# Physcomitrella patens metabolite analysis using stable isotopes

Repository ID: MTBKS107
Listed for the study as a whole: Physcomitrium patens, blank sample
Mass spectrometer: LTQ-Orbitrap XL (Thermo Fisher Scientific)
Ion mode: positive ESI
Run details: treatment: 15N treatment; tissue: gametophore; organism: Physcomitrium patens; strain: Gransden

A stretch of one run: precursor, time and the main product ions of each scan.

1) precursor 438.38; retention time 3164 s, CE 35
m/z        RA
239.14     260
421.03     999

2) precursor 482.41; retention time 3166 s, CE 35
m/z        RA
283.17     584
464.41     95
465.05     999

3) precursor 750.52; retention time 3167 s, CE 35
m/z        RA
473.40     22
587.48     30
588.51     23
607.14     271
663.26     999
664.23     39
665.34     35
667.90     20
669.07     30
691.59     26
696.83     30
701.29     48
705.50     24
719.30     31
723.94     21
731.51     70
732.47     98

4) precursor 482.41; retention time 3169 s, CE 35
m/z        RA
283.17     616
464.31     96
465.04     999

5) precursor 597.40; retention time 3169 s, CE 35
m/z        RA
203.18     87
209.26     80
221.14     415
247.26     89
299.28     99
365.24     99
377.36     120
385.23     96
391.26     192
431.37     138
493.30     86
507.40     873
538.71     335
539.42     356
540.31     219
541.28     78
563.33     250
581.34     999

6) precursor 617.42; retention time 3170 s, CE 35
m/z        RA
197.16     52
221.25     141
225.22     78
233.10     54
237.25     52
269.30     53
287.32     136
313.20     97
391.41     62
431.38     68
506.54     60
524.19     102
525.33     999
559.37     56
563.17     73
581.44     204
598.82     788
599.51     851

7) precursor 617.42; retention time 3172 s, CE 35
m/z        RA
203.22     44
221.22     148
225.15     59
287.35     77
299.21     44
313.38     43
335.54     73
364.38     46
431.27     100
507.48     56
524.73     222
525.38     999
543.50     52
559.40     68
581.08     100
581.71     65
598.72     334
599.48     879

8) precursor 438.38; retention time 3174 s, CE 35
m/z        RA
239.19     185
421.02     999

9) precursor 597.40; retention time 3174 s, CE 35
m/z        RA
209.18     77
221.30     284
247.29     80
299.19     133
377.19     120
387.46     79
391.32     180
419.36     85
431.28     122
441.22     86
493.39     69
507.34     696
525.23     81
538.42     119
539.31     424
540.36     174
563.42     230
581.37     999

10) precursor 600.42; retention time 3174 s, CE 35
m/z        RA
209.30     109
221.20     308
223.23     166
255.25     117
287.25     110
347.30     109
365.27     148
391.47     119
431.49     118
490.47     115
507.42     357
508.44     538
539.29     136
540.33     390
541.32     123
564.46     210
581.47     537
582.44     999

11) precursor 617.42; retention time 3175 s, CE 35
m/z        RA
221.20     148
225.26     59
233.27     55
277.10     96
287.30     71
299.33     50
313.18     51
391.42     47
431.30     64
459.27     64
524.92     346
525.54     999
543.46     42
563.56     43
580.63     44
581.40     111
598.73     378
599.44     827

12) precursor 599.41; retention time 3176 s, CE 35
m/z        RA
203.22     73
209.30     103
221.23     415
233.25     81
275.28     79
299.25     91
377.27     95
387.37     72
391.39     184
419.32     127
431.27     121
507.37     807
525.39     71
538.25     123
539.32     387
540.29     140
563.48     185
581.43     999

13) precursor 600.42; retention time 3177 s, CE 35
m/z        RA
221.17     521
233.18     143
255.34     129
287.28     172
299.11     141
313.34     142
391.48     166
392.38     145
419.39     136
507.52     373
508.37     653
539.37     224
540.42     318
541.42     137
564.41     208
567.21     173
581.56     448
582.43     999

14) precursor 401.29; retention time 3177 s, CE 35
m/z        RA
145.19     370
171.18     157
173.21     202
183.13     154
187.15     999
197.22     242
199.10     150
209.17     237
215.09     189
221.12     254
261.16     150
265.33     194
277.25     143
278.15     352
279.27     175
307.21     162
343.31     229
383.47     205

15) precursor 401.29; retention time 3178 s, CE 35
m/z        RA
133.09     131
145.16     407
157.18     129
171.14     161
173.23     270
187.20     999
197.15     178
199.25     138
209.14     250
215.26     159
221.13     245
265.31     294
277.35     120
278.29     240
279.30     145
307.20     121
343.27     195
383.19     200

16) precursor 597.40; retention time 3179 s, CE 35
m/z        RA
209.16     76
221.09     352
223.30     72
233.27     103
299.29     96
365.32     86
377.35     94
391.38     170
419.34     78
431.38     109
441.41     92
507.40     999
538.30     133
539.34     321
540.36     92
563.38     165
580.82     153
581.45     934

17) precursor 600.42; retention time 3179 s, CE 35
m/z        RA
209.29     117
221.17     306
255.21     144
377.42     107
383.22     107
391.31     117
392.33     121
507.35     325
508.36     673
520.25     119
526.42     103
539.38     124
540.39     301
541.39     116
563.79     159
564.52     181
581.48     287
582.49     999

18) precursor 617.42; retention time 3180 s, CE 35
m/z        RA
221.24     138
225.26     74
277.15     90
287.35     62
299.26     41
313.22     39
364.25     78
377.36     36
391.44     45
511.45     45
523.32     39
524.65     236
525.34     999
559.31     75
563.30     47
581.40     148
598.63     415
599.46     730

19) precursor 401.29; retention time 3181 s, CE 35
m/z        RA
145.13     341
157.10     144
171.18     170
173.11     221
183.15     131
187.17     999
197.18     228
199.14     155
209.18     184
215.17     179
221.22     210
265.23     215
277.18     134
278.18     250
279.21     116
307.27     110
343.40     172
383.33     157

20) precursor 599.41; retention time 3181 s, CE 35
m/z        RA
209.19     62
221.21     274
223.23     64
233.25     68
235.19     64
365.38     82
377.33     94
385.18     80
391.21     178
401.44     61
419.37     74
431.25     74
441.43     76
507.33     773
539.34     267
540.29     94
563.31     141
581.34     999

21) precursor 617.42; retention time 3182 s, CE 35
m/z        RA
221.25     148
225.18     51
233.12     35
277.28     67
287.29     39
299.35     42
359.13     34
364.38     43
377.27     33
431.38     36
511.37     38
525.27     999
542.69     33
563.44     42
580.80     37
581.42     104
598.53     244
599.38     525

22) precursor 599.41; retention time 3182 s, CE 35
m/z        RA
221.15     470
222.21     117
233.23     103
299.32     110
365.28     157
377.30     145
378.29     96
391.32     160
392.32     92
490.36     133
507.28     460
508.36     948
520.52     140
540.41     202
541.37     103
564.28     189
581.51     446
582.43     999

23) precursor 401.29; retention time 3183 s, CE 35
m/z        RA
145.18     404
157.10     157
171.16     157
173.20     267
187.23     999
197.21     234
199.19     150
209.12     230
211.18     132
215.17     205
221.14     207
261.24     133
265.24     277
277.36     159
278.27     198
279.19     154
343.33     219
383.28     236

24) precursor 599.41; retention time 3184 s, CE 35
m/z        RA
207.17     78
221.18     321
233.30     84
299.34     64
365.34     76
377.33     97
391.38     128
419.23     81
431.41     97
441.35     70
489.32     104
507.37     913
525.37     65
539.39     171
540.42     68
543.41     65
563.43     169
581.32     999

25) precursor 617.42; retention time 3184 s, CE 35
m/z        RA
203.29     33
207.18     35
221.19     141
225.22     50
233.27     40
277.20     72
295.15     34
313.29     37
364.28     35
391.37     35
507.43     37
511.46     34
524.65     164
525.33     999
580.61     38
581.39     111
598.49     266
599.46     616

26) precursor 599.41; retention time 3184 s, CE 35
m/z        RA
209.17     101
221.18     322
222.13     110
299.35     100
352.28     97
441.17     90
442.23     92
490.32     86
507.48     393
508.40     682
520.38     133
526.16     107
539.35     144
540.32     197
543.46     101
564.41     157
581.56     376
582.42     999

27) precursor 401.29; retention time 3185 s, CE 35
m/z        RA
145.17     346
171.10     205
173.19     247
174.24     187
187.16     999
188.23     675
197.22     274
209.22     217
265.28     207
266.24     274
276.30     194
278.21     218
279.19     380
332.36     204
343.24     350
344.33     345
383.33     323
384.33     509

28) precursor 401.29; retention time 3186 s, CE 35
m/z        RA
145.17     346
157.16     140
171.10     155
173.16     256
183.26     146
187.18     999
197.19     220
199.25     157
209.15     260
215.17     173
221.16     211
223.19     149
265.14     279
278.20     261
279.20     127
307.18     142
343.25     234
383.31     175

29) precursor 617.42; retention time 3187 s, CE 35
m/z        RA
207.24     34
221.16     113
225.15     56
233.20     38
277.31     52
287.16     29
359.32     30
364.29     36
391.33     44
431.41     45
506.59     37
507.48     34
511.47     35
525.27     999
563.25     61
581.54     90
598.43     256
599.37     713

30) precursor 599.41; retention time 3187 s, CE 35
m/z        RA
203.10     86
221.14     314
222.27     139
287.27     99
365.49     90
378.31     83
392.38     83
441.45     83
507.17     303
508.28     999
520.56     235
539.35     83
540.40     210
541.45     100
544.40     101
564.54     85
581.58     239
582.42     997

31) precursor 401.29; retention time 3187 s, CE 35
m/z        RA
144.97     354
146.07     275
173.14     363
187.10     999
188.19     746
197.18     234
209.22     231
210.28     245
221.26     334
222.28     327
266.15     242
278.20     313
279.33     483
308.25     247
343.19     282
344.23     322
383.27     281
384.30     448

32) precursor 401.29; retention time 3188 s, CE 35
m/z        RA
133.17     127
145.17     392
157.11     126
171.00     145
173.13     253
185.23     136
187.14     999
197.13     241
209.12     251
215.14     200
221.21     224
265.29     224
277.41     194
278.22     213
279.24     141
307.21     149
343.24     191
383.30     211

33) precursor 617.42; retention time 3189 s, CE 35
m/z        RA
221.12     155
225.23     47
233.24     41
277.09     60
295.16     39
391.33     45
413.45     37
431.33     58
507.49     44
524.46     159
525.38     999
543.32     38
556.27     44
557.47     80
580.81     46
581.49     104
598.45     356
599.40     725

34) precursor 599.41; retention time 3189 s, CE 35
m/z        RA
209.20     73
221.23     328
233.28     58
299.29     64
365.43     56
387.32     57
391.32     135
431.40     104
441.27     93
489.44     69
507.39     999
525.09     95
538.37     72
539.32     187
543.50     69
563.41     181
580.43     63
581.36     864

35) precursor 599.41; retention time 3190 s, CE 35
m/z        RA
195.33     78
209.15     72
221.18     307
222.21     129
299.16     95
365.30     83
391.27     77
392.38     96
441.37     73
490.13     144
507.35     283
508.43     743
520.31     113
540.42     149
541.42     92
564.40     174
581.40     358
582.35     999

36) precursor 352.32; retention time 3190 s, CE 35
m/z        RA
299.39     20
317.32     65
334.73     165
335.35     999

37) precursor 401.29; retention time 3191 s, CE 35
m/z        RA
145.10     390
157.14     162
171.21     179
173.12     289
183.12     180
187.12     999
197.19     239
199.21     142
209.11     238
215.21     151
221.22     225
265.33     277
277.44     139
278.21     262
279.27     160
307.19     139
343.22     259
383.40     240

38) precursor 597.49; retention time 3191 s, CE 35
m/z        RA
203.15     59
221.25     253
287.23     60
299.15     83
377.28     97
385.22     91
391.43     126
419.43     58
441.39     66
489.44     69
507.31     999
525.37     56
538.29     53
539.38     152
540.31     77
563.50     137
580.82     158
581.44     717

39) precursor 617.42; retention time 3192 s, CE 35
m/z        RA
221.11     151
223.28     50
224.95     51
233.24     53
364.33     48
391.28     46
507.45     50
524.69     174
525.47     999
542.61     62
555.42     48
556.44     97
557.42     77
558.46     49
563.52     48
581.49     139
598.55     438
599.38     697

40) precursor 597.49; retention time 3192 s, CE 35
m/z        RA
221.11     366
222.24     98
237.29     98
285.29     124
365.28     131
392.35     87
419.15     100
490.35     94
507.37     416
508.39     734
520.29     162
539.20     97
540.33     221
541.38     130
544.37     114
564.52     228
581.46     222
582.45     999

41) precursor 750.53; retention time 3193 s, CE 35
m/z        RA
283.43     26
368.43     23
587.63     46
607.32     145
611.36     25
649.42     72
663.22     999
666.32     59
683.26     37
690.80     52
700.54     29
701.33     53
704.63     28
714.42     48
718.42     41
719.53     38
731.42     42
732.43     129

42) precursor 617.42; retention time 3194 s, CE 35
m/z        RA
221.24     156
505.40     96
523.39     292
524.57     201
525.43     999
526.36     206
541.54     106
542.55     80
554.35     180
555.40     438
556.43     189
557.42     150
559.48     79
581.40     136
597.51     807
598.53     494
599.41     759
600.48     219

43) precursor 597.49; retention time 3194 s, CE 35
m/z        RA
221.21     369
223.23     75
281.22     82
299.25     97
373.36     79
377.20     125
385.14     131
391.30     150
431.37     86
441.27     110
489.34     71
506.79     106
507.50     985
525.32     74
539.15     283
540.29     77
563.41     162
581.34     999

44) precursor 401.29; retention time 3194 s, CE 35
m/z        RA
145.09     412
173.21     338
187.26     999
195.16     173
197.09     207
199.20     165
209.12     274
211.07     142
215.21     212
221.15     189
237.17     161
261.20     144
265.25     253
277.29     155
278.28     303
307.30     160
343.39     292
383.40     259

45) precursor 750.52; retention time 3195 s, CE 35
m/z        RA
253.44     26
498.26     30
512.34     30
587.86     89
588.88     26
607.11     172
607.72     35
649.35     29
663.34     999
665.10     25
669.34     29
672.28     28
678.65     38
693.60     27
699.54     28
701.35     46
719.31     29
732.44     43

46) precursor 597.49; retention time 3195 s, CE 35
m/z        RA
209.10     108
221.25     234
222.20     92
299.31     102
352.49     82
365.29     132
391.36     138
392.30     116
490.40     122
507.23     344
508.36     999
520.40     116
539.36     85
540.44     189
564.44     129
567.62     100
581.34     177
582.36     939

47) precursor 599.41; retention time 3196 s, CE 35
m/z        RA
221.15     380
281.27     100
299.30     133
385.17     134
391.35     178
431.36     104
441.42     104
506.63     96
507.34     933
508.43     186
537.43     136
538.37     156
539.27     205
541.49     96
563.41     223
580.37     135
581.40     999
582.39     228

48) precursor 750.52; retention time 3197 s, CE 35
m/z        RA
377.23     32
380.32     37
607.23     261
649.23     83
651.46     33
662.61     142
663.33     999
664.33     76
683.61     46
687.58     30
690.18     30
691.22     43
701.06     35
704.49     42
705.19     46
714.76     36
731.39     45
732.37     101

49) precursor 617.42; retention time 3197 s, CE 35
m/z        RA
221.17     153
225.05     71
277.28     48
391.38     52
507.30     70
511.41     50
518.52     51
524.64     245
525.43     999
542.73     61
555.63     45
556.50     217
557.40     264
558.36     92
563.55     70
581.47     141
598.63     755
599.49     624

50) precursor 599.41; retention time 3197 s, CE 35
m/z        RA
221.24     350
222.05     175
275.38     120
299.31     121
325.35     102
374.33     107
391.24     102
490.53     121
507.42     448
508.35     999
520.13     156
526.53     118
539.46     134
540.31     282
541.35     140
564.40     259
581.87     635
582.51     839

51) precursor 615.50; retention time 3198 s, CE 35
m/z        RA
335.40     65
339.36     56
489.40     47
503.50     68
505.45     87
517.55     65
523.42     374
531.42     49
541.46     141
545.42     45
553.49     68
554.33     366
555.40     902
556.41     322
559.47     58
579.52     87
583.47     105
597.42     999

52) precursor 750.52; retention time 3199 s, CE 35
m/z        RA
587.41     33
588.76     31
607.28     76
608.26     65
627.21     34
647.55     44
649.37     71
662.14     43
663.31     746
664.33     999
665.36     555
666.17     98
679.50     34
686.93     48
691.49     35
730.92     127
731.55     97
732.43     107

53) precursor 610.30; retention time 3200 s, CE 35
m/z        RA
355.12     28
523.28     21
548.64     93
549.41     569
550.40     999
551.34     565
577.31     27
578.32     68
579.34     45
581.31     25
582.47     60
583.44     107

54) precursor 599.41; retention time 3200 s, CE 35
m/z        RA
202.90     108
221.12     288
222.18     112
223.36     103
267.33     74
313.32     83
365.31     80
378.40     76
432.37     104
507.55     470
508.36     844
539.24     91
540.44     260
541.46     94
564.37     173
567.41     82
581.65     262
582.44     999

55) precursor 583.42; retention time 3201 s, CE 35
m/z        RA
221.16     189
223.22     54
247.12     48
287.16     51
349.33     50
357.19     46
364.21     47
375.27     97
377.19     73
391.30     47
409.41     49
415.43     97
425.24     74
443.29     50
477.33     46
491.37     543
547.38     80
565.40     999

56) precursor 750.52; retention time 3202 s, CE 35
m/z        RA
587.61     44
607.27     155
662.12     39
663.29     796
664.36     999
665.33     813
666.33     122
669.57     37
684.07     35
687.03     47
702.43     46
714.24     42
715.10     43
716.56     53
730.60     93
731.42     112
732.41     56
733.40     47

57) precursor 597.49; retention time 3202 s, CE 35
m/z        RA
207.22     59
209.32     53
221.14     329
233.16     48
260.83     62
299.24     82
377.37     68
391.28     166
427.41     64
431.35     79
441.32     107
493.25     86
507.43     999
538.07     61
539.36     188
540.51     78
563.47     149
581.29     792

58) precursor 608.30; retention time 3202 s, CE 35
m/z        RA
355.20     23
548.61     80
549.51     557
550.36     999
551.32     640
577.35     32
578.38     61
579.36     42
582.49     50
583.44     72

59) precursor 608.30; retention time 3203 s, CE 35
m/z        RA
547.60     62
548.34     496
549.34     999
550.36     660
576.30     34
577.39     57
578.35     45
580.44     26
581.37     30
582.36     29

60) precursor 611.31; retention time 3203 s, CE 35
m/z        RA
523.27     20
549.57     77
550.46     523
551.36     999
552.36     471
578.36     23
579.41     68
580.34     34
582.33     22
583.33     112
584.40     39

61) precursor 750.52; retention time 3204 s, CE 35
m/z        RA
587.60     49
607.27     98
627.10     37
649.60     55
663.25     785
664.32     999
665.34     908
666.33     97
679.51     39
691.69     41
701.60     43
702.57     33
713.62     69
715.46     32
719.37     63
731.15     242
732.46     128
733.51     35

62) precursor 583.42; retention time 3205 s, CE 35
m/z        RA
221.17     212
261.23     92
357.27     80
359.52     77
364.36     105
365.35     124
371.42     83
377.29     104
415.35     133
425.06     101
429.38     87
443.11     118
491.32     999
509.42     91
527.54     104
547.42     87
564.71     153
565.33     954

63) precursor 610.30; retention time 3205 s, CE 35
m/z        RA
355.02     20
476.35     21
549.25     288
550.35     999
551.35     586
578.43     56
579.31     36
582.36     32
583.31     70

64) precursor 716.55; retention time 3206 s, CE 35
m/z        RA
309.13     28
353.09     35
397.26     29
415.16     40
459.34     36
503.21     999
698.71     105
699.34     58

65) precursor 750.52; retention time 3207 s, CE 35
m/z        RA
607.25     117
627.58     46
644.00     40
649.02     58
661.29     51
662.52     54
663.32     810
664.36     999
665.32     728
666.25     167
683.01     46
691.33     45
702.07     44
714.53     49
730.48     78
731.30     157
732.46     84
733.44     64

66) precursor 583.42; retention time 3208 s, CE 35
m/z        RA
209.20     104
221.24     161
247.21     72
261.30     85
275.31     72
331.31     72
375.38     75
377.23     99
391.14     78
409.45     75
415.38     83
425.47     105
477.33     79
491.31     999
525.38     70
541.42     101
547.25     97
565.33     914

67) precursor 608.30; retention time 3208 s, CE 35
m/z        RA
355.17     43
548.53     38
549.32     280
550.40     999
551.37     557
578.37     55
579.37     48
582.42     53
583.34     59

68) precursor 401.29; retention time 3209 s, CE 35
m/z        RA
145.15     613
157.19     254
171.12     262
173.16     351
187.24     999
197.14     344
199.36     255
201.22     316
209.26     408
215.09     299
221.21     264
239.12     262
265.24     276
278.22     422
343.13     418
345.38     240
382.84     244
383.45     267

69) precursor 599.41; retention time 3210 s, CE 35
m/z        RA
209.18     95
221.17     312
247.30     79
299.30     75
391.34     90
399.23     72
441.40     85
507.31     999
508.40     257
538.37     167
539.29     151
540.39     76
541.51     84
563.39     174
579.53     99
580.87     253
581.49     611
582.42     182

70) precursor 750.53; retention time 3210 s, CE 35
m/z        RA
497.45     39
527.40     32
541.37     37
578.59     29
607.29     222
649.61     30
662.68     129
663.31     999
665.34     31
666.34     35
683.61     63
689.88     36
691.03     46
691.70     35
701.43     60
730.94     46
731.58     32
732.69     74

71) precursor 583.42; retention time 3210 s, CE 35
m/z        RA
221.20     102
223.19     57
287.23     50
309.18     47
349.35     49
351.35     47
363.24     48
364.30     61
375.37     47
391.28     57
415.41     57
425.28     63
443.48     66
483.22     54
490.72     107
491.48     999
547.56     57
565.34     873

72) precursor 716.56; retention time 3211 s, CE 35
m/z        RA
309.13     39
352.99     30
355.05     21
371.12     32
396.93     22
415.37     40
459.21     61
503.19     999
698.89     118

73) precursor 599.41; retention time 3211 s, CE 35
m/z        RA
221.21     166
222.21     84
275.36     91
299.46     64
365.42     68
372.45     64
378.40     66
391.26     82
392.37     102
420.41     63
507.31     221
508.43     907
520.10     75
539.22     89
540.38     202
541.44     80
564.48     180
582.35     999

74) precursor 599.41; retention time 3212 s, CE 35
m/z        RA
221.07     264
299.16     117
371.32     98
377.19     83
391.23     161
399.24     86
441.09     79
507.31     999
508.43     258
537.49     86
538.34     235
539.37     173
541.47     85
562.78     85
563.44     128
580.78     295
581.46     586
582.46     281
